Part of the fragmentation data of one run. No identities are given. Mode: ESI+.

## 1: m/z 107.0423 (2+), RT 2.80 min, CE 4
111.041 93
109.101 100
105.067 28

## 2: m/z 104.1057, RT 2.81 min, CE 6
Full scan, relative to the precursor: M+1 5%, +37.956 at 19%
104.106 100
103.094 12
103.053 16

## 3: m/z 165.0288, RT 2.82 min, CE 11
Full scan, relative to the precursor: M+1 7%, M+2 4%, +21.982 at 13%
165.029 100
149.925 3
147.077 3
146.036 4
122.982 3
120.079 92
103.052 16

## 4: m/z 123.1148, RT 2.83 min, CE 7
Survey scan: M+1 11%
123.115 100
107.085 3

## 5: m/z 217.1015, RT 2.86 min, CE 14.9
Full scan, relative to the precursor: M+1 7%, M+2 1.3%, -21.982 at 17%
217.101 100
180.114 3
160.093 4
158.973 4
158.057 3
157.129 2
118.884 5
114.982 3

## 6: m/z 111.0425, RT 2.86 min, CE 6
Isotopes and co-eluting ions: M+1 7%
111.079 10
111.042 100

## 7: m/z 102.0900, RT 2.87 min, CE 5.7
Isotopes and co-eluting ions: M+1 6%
102.126 4
102.090 100

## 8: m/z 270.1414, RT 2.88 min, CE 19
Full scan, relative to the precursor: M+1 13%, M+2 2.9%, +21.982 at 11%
199.104 4
187.107 4
153.098 4
152.977 4
142.082 6
128.069 100
100.074 13

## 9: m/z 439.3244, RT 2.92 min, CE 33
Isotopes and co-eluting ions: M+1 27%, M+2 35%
203.179 10
202.177 100
102.090 22

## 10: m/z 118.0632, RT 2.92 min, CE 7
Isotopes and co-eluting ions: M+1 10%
118.063 100
105.069 1
103.054 7
101.016 4
100.108 2

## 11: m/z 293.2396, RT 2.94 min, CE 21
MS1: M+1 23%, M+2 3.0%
293.238 4
177.062 5
161.136 4
160.131 100
150.049 5
142.120 18
102.090 10
101.079 3

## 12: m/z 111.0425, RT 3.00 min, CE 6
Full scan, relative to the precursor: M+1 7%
111.113 1
111.078 13
111.042 100

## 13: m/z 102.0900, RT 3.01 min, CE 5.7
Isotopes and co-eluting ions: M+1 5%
102.090 100
102.052 1

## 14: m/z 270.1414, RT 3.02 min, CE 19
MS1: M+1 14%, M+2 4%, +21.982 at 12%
211.051 4
199.107 5
187.104 4
142.082 6
129.073 3
128.068 100
126.052 4
110.092 4
101.077 3
100.074 19

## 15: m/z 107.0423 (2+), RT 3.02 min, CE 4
111.040 47
109.100 100
109.074 45
105.067 59

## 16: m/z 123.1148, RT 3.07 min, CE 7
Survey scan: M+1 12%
123.114 100
106.061 5
104.069 8
103.953 2

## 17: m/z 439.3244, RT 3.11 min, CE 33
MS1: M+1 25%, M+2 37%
203.179 14
202.177 100
102.090 34

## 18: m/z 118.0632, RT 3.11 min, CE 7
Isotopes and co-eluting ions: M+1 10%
118.063 100
105.064 3
103.052 3
102.030 2
100.108 3

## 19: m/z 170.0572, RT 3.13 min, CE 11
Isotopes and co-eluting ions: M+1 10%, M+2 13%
170.057 100
151.945 3
143.064 8
142.063 15
140.988 1
134.967 4
130.975 1
129.021 2
128.982 1
126.087 3
124.120 2
124.073 3
123.079 4
117.102 1
116.057 4
115.052 14
115.005 1
114.014 3
112.968 1
112.074 24
111.082 1
111.043 11
110.971 2
109.097 3

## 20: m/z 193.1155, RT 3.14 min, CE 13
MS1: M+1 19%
193.116 27
178.081 5
177.088 6
175.070 3
175.032 4
175.014 7
174.144 3
161.080 6
151.932 5
150.939 15
150.912 4
145.096 4
136.960 3
135.964 5
135.081 11
135.040 20
134.968 10
134.079 100
133.096 4
119.014 6
117.995 8
116.994 4
116.069 8
115.978 5
111.007 3
110.056 3
109.101 3
108.044 3
105.071 4
105.028 8
104.068 10
101.069 4

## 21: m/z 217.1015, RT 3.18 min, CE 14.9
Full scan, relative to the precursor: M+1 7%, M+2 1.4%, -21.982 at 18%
217.101 100
180.058 3
171.042 2
159.109 2
158.970 1
158.899 1
158.111 1
141.958 2
140.959 2
139.964 1
115.979 1
114.981 4
113.976 1
100.031 2

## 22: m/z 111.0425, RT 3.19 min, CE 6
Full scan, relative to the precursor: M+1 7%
111.114 3
111.078 12
111.042 100
110.070 3

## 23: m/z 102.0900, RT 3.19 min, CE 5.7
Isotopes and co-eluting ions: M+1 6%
102.125 1
102.090 100
102.051 2
101.946 3
101.076 2

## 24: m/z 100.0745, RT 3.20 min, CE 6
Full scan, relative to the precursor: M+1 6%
100.111 3
100.074 100

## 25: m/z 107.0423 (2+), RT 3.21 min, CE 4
111.044 43
109.097 100
109.060 40
107.044 46

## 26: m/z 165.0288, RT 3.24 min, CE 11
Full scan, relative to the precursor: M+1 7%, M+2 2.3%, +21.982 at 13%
165.029 100
139.076 3
137.095 5
137.022 3
131.047 5
128.019 3
122.982 4
120.079 75
110.982 5
107.047 3
103.052 7

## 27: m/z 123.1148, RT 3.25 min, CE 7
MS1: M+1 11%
123.115 100
107.047 2
106.071 4

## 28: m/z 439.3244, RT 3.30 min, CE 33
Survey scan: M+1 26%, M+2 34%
203.180 13
202.177 100
102.090 37

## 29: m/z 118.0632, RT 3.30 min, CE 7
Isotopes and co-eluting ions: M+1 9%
118.063 100
103.053 3
101.016 1

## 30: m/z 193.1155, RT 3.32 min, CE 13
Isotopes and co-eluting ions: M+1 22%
193.114 30
176.089 4
174.144 6
158.093 3
151.019 4
148.019 5
141.017 4
138.063 13
137.032 7
136.899 4
136.049 3
136.008 4
135.041 11
134.967 11
134.079 100
133.012 5
132.902 4
125.018 4
123.098 4
117.073 3
116.993 17
116.068 9
112.987 3
106.066 4
104.067 6
100.014 4

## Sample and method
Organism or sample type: Homo sapiens
Instrument: Agilent 6550 QTOF
This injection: method: RPLC positive mode; material: follicular fluid; fertility status: Control; sample source: Follicular fluid
Dataset: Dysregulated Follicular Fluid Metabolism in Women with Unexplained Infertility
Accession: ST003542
